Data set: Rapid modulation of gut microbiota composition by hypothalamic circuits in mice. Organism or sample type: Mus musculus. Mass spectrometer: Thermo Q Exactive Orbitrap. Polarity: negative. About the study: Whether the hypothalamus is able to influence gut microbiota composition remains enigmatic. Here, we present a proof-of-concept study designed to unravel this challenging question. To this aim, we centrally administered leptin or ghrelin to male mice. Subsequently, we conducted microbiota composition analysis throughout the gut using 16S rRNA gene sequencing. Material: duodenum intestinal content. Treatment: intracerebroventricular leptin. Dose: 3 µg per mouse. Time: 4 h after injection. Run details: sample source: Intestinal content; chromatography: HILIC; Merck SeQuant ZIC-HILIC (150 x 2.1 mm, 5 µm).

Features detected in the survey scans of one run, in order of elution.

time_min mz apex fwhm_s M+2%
0.18 91.004 6.0e7 16 -
0.40 80.975 9.3e5 20 -
0.40 132.869 9.0e5 29 -
0.57 146.967 7.0e6 29 -
0.57 86.000 1.3e6 26 -
0.62 80.975 9.1e5 36 -
0.73 61.988 5.1e6 13 -
0.73 132.869 9.8e5 20 -
0.78 91.004 8.9e7 30 -
0.83 465.305 3.2e7 10 3
0.83 265.148 1.4e6 10 -
0.89 327.233 3.7e6 10 -
0.89 303.233 1.4e6 10 -
0.95 582.511 3.4e6 13 -
0.95 399.276 2.0e6 17 -
1.00 453.286 9.2e6 13 -
1.06 498.290 4.5e7 14 3
1.06 512.269 1.8e7 10 -
1.06 149.996 1.2e7 33 -
1.06 277.123 1.1e6 14 -
1.12 91.004 8.6e7 23 1
1.12 235.026 1.3e6 14 -
1.12 331.122 9.3e5 20 -
1.17 121.031 8.3e5 10 -
1.23 340.119 1.0e6 17 -
1.28 182.989 1.4e8 17 -
1.28 228.994 8.7e7 17 -
1.28 61.988 8.9e6 17 -
1.28 514.284 7.9e6 13 4
1.28 132.993 2.7e6 13 -
1.28 437.291 2.4e6 13 -
1.28 245.984 2.2e6 17 -
1.28 166.995 1.1e6 17 -
1.34 117.057 6.2e7 10 -
1.34 172.099 3.9e7 10 -
1.34 129.057 3.8e7 10 -
1.34 131.073 7.9e6 13 -
1.34 83.025 4.2e6 10 -
1.34 124.956 2.3e6 13 -
1.34 373.260 1.3e6 20 -
1.34 96.961 1.2e6 10 -
1.34 287.036 7.6e5 13 -
1.34 187.099 7.5e5 13 -
1.34 377.158 7.5e5 17 -
1.39 103.041 8.2e6 16 -
1.39 158.083 2.9e6 13 -
1.39 375.275 7.5e5 13 -
1.45 222.027 3.5e7 13 -
1.45 465.305 2.4e7 10 -
1.45 190.055 9.5e6 13 -
1.45 451.270 2.6e6 13 -
1.45 265.148 1.4e6 20 -
1.45 202.109 1.4e6 10 -
1.45 132.869 7.6e5 43 -
1.50 112.987 2.7e8 13 -
1.50 135.972 3.3e7 13 4
1.50 68.996 1.5e7 13 -
1.50 453.286 6.2e6 10 3
1.50 135.031 5.2e6 13 -
1.50 296.981 3.3e6 13 -
1.50 89.023 3.1e6 13 -
1.50 91.029 2.7e6 10 -
1.50 178.052 1.6e6 20 -
1.50 230.998 1.6e6 13 -
1.50 407.280 1.5e6 13 -
1.50 204.067 1.2e6 13 -
1.50 277.123 9.6e5 13 -
1.50 434.237 9.5e5 16 -
1.55 385.224 2.3e7 10 -
1.55 371.208 1.1e7 16 -
1.55 130.052 9.0e6 10 -
1.55 129.021 2.0e6 10 -
1.55 131.036 1.8e6 10 -
1.55 365.234 1.1e6 10 -
1.61 115.041 1.9e6 16 -
1.61 363.018 1.8e6 16 -
1.61 162.024 1.5e6 13 -
1.61 147.067 1.0e6 13 -
1.61 68.995 8.4e5 26 -
1.66 89.025 1.3e8 23 -
1.66 321.044 5.2e7 16 4
1.66 337.039 5.9e6 13 3
1.66 219.015 9.4e5 13 -
1.72 91.004 6.9e7 20 -
1.72 218.104 3.0e7 13 -
1.72 163.026 1.2e7 10 -
1.72 207.052 5.8e6 10 -
1.72 281.099 4.3e6 13 -
1.72 254.080 4.0e6 13 -
1.72 333.008 1.9e6 13 -
1.72 426.196 1.1e6 13 -
1.72 128.934 9.6e5 46 -
1.77 760.561 9.2e5 13 -
1.77 295.067 8.5e5 20 -
1.83 259.130 2.3e6 10 -
1.83 115.005 1.7e6 10 -
1.83 192.034 7.5e5 13 -
1.88 201.089 3.4e6 13 -
1.88 514.284 3.1e6 36 -
1.88 267.027 1.4e6 10 -
1.88 86.000 1.3e6 39 -
1.88 274.039 9.6e5 13 -
1.88 293.063 8.7e5 13 -
1.93 117.021 2.3e8 10 -
1.93 111.021 5.8e6 13 -
1.93 482.294 2.2e6 13 -
1.93 90.028 2.2e6 16 -
1.93 221.013 2.1e6 13 -
1.93 99.010 2.0e6 10 -
1.93 351.091 1.7e6 10 -
1.93 193.018 1.3e6 13 -
1.93 178.881 1.1e6 16 -
2.04 91.004 7.6e7 10 -
2.04 241.012 6.8e7 10 32
2.04 264.018 1.1e7 13 -
2.04 323.062 3.4e6 13 -
2.04 111.010 2.2e6 13 -
2.04 210.984 1.3e6 13 -
2.04 235.065 1.1e6 13 -
2.10 173.010 5.5e7 10 -
2.10 219.015 3.7e7 10 -
2.10 143.000 2.7e7 10 -
2.10 205.036 2.4e7 10 -
2.10 251.041 2.0e7 10 -
2.10 295.067 1.8e7 13 -
2.10 268.031 1.3e7 13 2
2.10 263.041 1.0e7 13 -
2.10 99.010 5.5e6 16 -
2.10 112.989 5.2e6 10 -
2.10 129.021 5.0e6 13 -
2.10 116.037 4.1e6 13 -
2.10 145.015 4.1e6 10 -
2.10 208.986 3.7e6 10 -
2.10 126.954 3.2e6 10 -
2.10 319.028 2.9e6 13 -
2.10 236.005 2.2e6 13 -
2.10 332.979 1.5e6 13 -
2.10 85.030 1.1e6 13 -
2.15 75.009 1.7e6 20 -
2.21 89.025 3.1e7 39 -
2.21 161.047 2.3e6 13 -
2.21 472.223 1.2e6 10 -
2.21 865.505 7.8e5 16 20
2.26 778.571 1.0e6 13 16
2.26 188.003 9.2e5 10 -
2.26 491.228 8.1e5 13 -
2.37 115.005 3.5e7 16 1
2.37 160.063 9.4e6 10 -
2.37 231.015 7.9e6 10 2
2.37 179.039 4.6e6 13 -
2.37 61.988 2.7e6 16 -
2.37 71.014 2.5e6 16 -
2.37 232.065 1.5e6 13 -
2.37 817.504 1.4e6 13 -
2.37 388.180 8.9e5 13 -
2.42 387.202 2.4e6 13 -
2.42 429.213 1.9e6 13 -
2.42 126.937 1.4e6 30 -
2.42 161.010 1.3e6 13 -
2.48 91.004 7.6e7 56 -
2.48 196.977 1.9e7 13 4
2.48 87.009 4.4e6 10 -
2.54 343.162 1.2e6 13 -
2.59 87.009 1.0e7 16 -
2.59 61.988 6.3e6 16 -
2.59 126.937 3.4e6 13 71
2.59 510.253 3.3e6 13 -
2.59 415.197 2.2e6 16 -
2.59 237.081 1.9e6 13 -
2.59 217.018 1.5e6 13 -
2.59 80.975 1.5e6 13 -
2.59 86.000 1.4e6 20 -
2.59 392.139 1.4e6 13 -
2.59 262.002 1.2e6 13 -
2.59 319.097 1.2e6 10 -
2.59 75.009 7.8e5 13 -
2.64 496.274 2.8e7 19 1
2.64 273.007 5.7e6 16 4
2.64 393.065 3.0e6 13 3
2.64 187.073 2.0e6 10 -
2.64 494.258 1.9e6 20 -
2.64 364.180 1.7e6 16 -
2.64 223.065 1.0e6 13 -
2.64 242.997 9.6e5 16 -
2.64 515.268 9.5e5 13 -
2.64 290.107 9.3e5 13 -
2.75 91.004 7.7e7 13 -
2.75 464.302 2.4e6 13 5
2.81 128.037 2.0e7 13 1
2.81 182.047 5.0e6 16 -
2.81 68.996 1.1e6 42 -
2.81 134.050 7.6e5 13 -
2.86 160.045 7.6e7 16 4
2.86 206.050 3.4e6 13 -
2.86 344.040 2.3e6 16 5
2.86 321.095 1.4e6 10 -
2.86 261.007 8.6e5 16 -
2.91 164.052 6.4e6 13 5
2.91 481.208 4.4e6 13 5
2.91 119.036 8.6e5 13 -
2.97 165.024 2.4e6 16 4
2.97 231.099 9.8e5 16 -
3.02 206.046 7.8e6 10 2
3.02 242.023 1.1e6 13 -
3.08 126.906 2.5e7 16 -
3.08 110.977 1.8e7 13 5
3.24 196.977 5.2e6 13 -
3.29 512.269 1.6e8 13 3
3.29 333.007 2.0e6 10 -
3.29 223.065 1.3e6 13 -
3.29 320.117 8.8e5 10 -
3.34 498.290 1.1e8 13 3
3.34 496.274 4.0e7 13 -
3.34 61.988 1.7e7 10 -
3.34 510.253 6.2e6 13 -
3.34 126.937 2.7e6 16 -
3.34 80.975 2.6e6 13 -
3.34 245.984 2.5e6 13 -
3.34 128.934 1.7e6 16 -
3.34 103.005 1.6e6 10 -
3.34 528.262 1.0e6 13 -
3.34 494.258 1.0e6 13 -
3.34 82.972 1.0e6 13 -
3.34 545.278 9.8e5 13 -
3.34 194.046 8.8e5 13 -
3.34 531.299 8.7e5 13 -
3.34 218.966 8.6e5 13 -
3.40 89.025 8.2e6 23 -
3.40 189.041 5.3e6 13 -
3.40 365.070 3.2e6 13 -
3.40 199.073 2.0e6 13 -
3.40 117.021 1.9e6 26 -
3.40 86.000 1.4e6 114 -
3.40 375.166 1.1e6 13 -
3.40 226.997 1.1e6 16 -
3.40 381.101 9.4e5 13 -
3.40 132.869 8.8e5 19 -
3.40 119.036 8.6e5 19 -
3.40 247.003 7.7e5 13 -
3.45 188.057 1.9e7 16 1
3.45 467.192 7.8e5 16 -
3.51 146.047 1.5e7 16 1
3.51 185.023 2.4e6 16 31
3.51 687.356 8.2e5 16 -
3.56 195.052 3.1e6 20 -
3.56 209.042 1.3e6 16 -
3.56 149.047 1.2e6 23 -
3.62 68.996 1.1e6 42 -
3.67 146.029 4.6e6 10 4
3.67 132.869 1.3e6 33 -
3.67 351.069 8.8e5 16 10
3.73 61.988 1.3e7 30 -
3.73 92.008 2.0e6 36 -
3.73 212.042 1.1e6 23 -
3.84 89.025 6.5e6 29 -
3.89 61.988 1.8e6 13 -
4.16 61.988 1.2e6 19 -
4.27 512.269 4.1e7 16 2
4.32 496.273 3.2e6 23 -
4.32 212.003 9.9e5 13 -
4.32 515.267 9.7e5 16 -
4.38 312.095 2.7e6 16 -
4.38 135.032 1.2e6 10 -
4.38 494.258 8.2e5 16 -
4.43 254.982 4.0e6 23 5
4.43 217.083 9.4e5 13 -
4.49 174.042 3.4e6 16 1
4.49 68.996 9.4e5 19 -
4.54 135.032 8.7e7 16 -
4.54 181.038 2.6e6 16 2
4.54 279.995 1.8e6 19 10
4.54 136.029 1.2e6 10 -
4.59 91.004 8.1e7 29 -
4.59 747.519 1.9e6 20 11
4.59 171.009 1.1e6 16 -
4.65 146.029 1.5e6 62 -
4.70 185.023 5.4e6 23 33
4.70 149.047 1.5e6 33 -
4.70 212.042 1.3e6 23 -
4.76 126.937 1.4e6 59 -
4.76 132.869 1.0e6 10 -
4.81 187.073 6.1e6 20 1
4.81 61.988 4.2e6 17 -
4.81 250.068 7.8e5 17 -
4.87 147.031 2.3e6 30 -
4.87 86.000 1.3e6 26 -
4.92 226.997 3.0e6 23 7
4.92 195.052 2.8e6 40 1
4.92 132.869 1.3e6 17 -
4.92 404.193 1.1e6 13 -
4.92 254.015 1.0e6 27 -
4.98 421.136 1.3e6 17 -
5.03 291.098 1.3e6 20 -
5.09 289.068 1.5e7 13 1
5.09 243.062 9.0e6 13 1
5.09 279.039 8.9e6 17 29
5.09 306.058 7.2e6 17 2
5.09 395.096 1.9e6 13 -
5.14 91.004 8.2e7 40 -
5.14 151.027 6.0e7 13 -
5.14 758.357 2.3e6 16 12
5.14 214.022 1.2e6 16 -
5.14 303.060 1.1e6 13 -
5.14 132.993 8.5e5 43 -
5.14 152.024 8.0e5 13 -
5.20 666.319 2.6e6 16 10
5.31 173.010 4.8e6 36 1
5.31 129.021 9.8e5 39 -
5.31 173.058 8.7e5 16 -
5.47 145.015 8.8e5 13 -
5.79 514.285 1.2e8 29 3
5.85 357.080 2.1e6 13 -
5.90 500.268 1.5e6 10 -
5.96 512.269 7.8e7 13 -
6.01 91.004 9.7e7 13 -
6.01 61.988 1.6e6 26 -
6.06 487.237 5.6e6 13 -
6.06 510.252 2.1e6 13 -
6.12 226.997 1.6e6 13 -
6.12 254.015 1.1e6 13 -
6.12 135.972 9.3e5 16 -
6.12 86.000 8.9e5 16 -
6.12 132.869 7.8e5 23 -
6.12 105.020 7.6e5 20 -
6.17 89.025 4.2e6 39 -
6.17 203.068 2.2e6 13 -
6.23 209.067 3.8e6 16 -
6.23 417.119 1.4e6 10 -
6.28 516.279 2.5e6 26 -
6.28 514.245 7.6e5 23 -
6.39 92.008 2.1e6 23 -
6.44 514.285 1.1e8 26 4
6.44 61.988 1.2e6 17 -
6.44 517.283 1.2e6 26 -
6.50 133.015 3.2e6 23 -
6.61 766.542 2.2e6 13 13
6.61 885.552 8.1e5 13 14
6.78 742.540 1.6e6 13 14
6.89 514.285 3.0e8 16 4
6.89 128.574 1.2e6 16 -
6.94 112.987 2.5e6 13 -
6.94 61.988 1.2e6 33 -
7.00 89.025 4.1e6 16 -
7.00 313.023 3.2e6 13 -
7.00 512.268 2.5e6 13 -
7.05 228.010 2.8e6 13 -
7.05 377.070 1.3e6 10 -
7.05 528.262 1.2e6 13 -
7.16 112.987 8.5e6 72 1
7.16 237.025 3.5e6 30 2
7.16 61.988 3.3e6 16 -
7.16 173.010 2.8e6 59 -
7.16 530.278 2.0e6 16 -
7.16 99.010 1.9e6 46 -
7.16 129.021 1.7e6 49 -
7.16 111.010 8.6e5 49 -
7.16 68.996 8.2e5 20 -
7.21 166.019 5.7e6 13 -
7.21 358.045 8.1e5 10 -
7.21 221.031 8.1e5 13 -
7.27 91.004 1.3e8 36 -
7.27 270.946 1.8e7 13 101
7.27 78.919 3.9e6 13 -
7.27 80.917 3.7e6 10 -
7.27 222.765 8.6e5 13 -
7.27 256.949 7.7e5 13 -
7.27 254.951 7.6e5 13 -
7.32 495.119 4.6e6 13 -
7.32 348.087 3.4e6 13 -
7.32 288.619 2.9e6 13 -
7.32 199.997 1.7e6 16 -
7.32 197.067 1.2e6 13 -
7.32 151.062 1.1e6 13 -
7.38 267.073 8.3e7 13 1
7.38 139.008 4.3e6 13 -
7.38 331.034 3.5e6 13 -
7.38 313.079 3.1e6 13 -
7.38 117.021 2.0e6 33 -
7.38 80.965 1.7e6 13 -
7.38 135.032 9.2e5 13 -
7.38 268.070 8.3e5 13 -
7.43 786.531 1.5e6 20 19
7.49 553.101 1.4e7 13 4
7.49 175.026 8.7e6 13 -
7.49 91.001 9.8e5 46 -
7.54 89.025 5.6e6 39 -
7.54 126.937 1.2e6 65 -
7.60 124.993 1.5e7 10 -
7.60 61.988 4.6e6 29 -
7.60 530.278 4.4e6 13 -
7.60 152.003 8.6e5 13 -
7.60 619.290 8.0e5 10 -
7.65 91.004 1.5e8 23 -
7.65 254.015 1.8e7 23 2
7.65 226.997 1.7e7 20 -
7.65 133.015 1.1e7 62 -
7.65 436.283 3.8e6 10 -
7.65 301.023 1.1e6 13 -
7.65 236.005 1.1e6 26 -
7.65 128.934 8.6e5 65 -
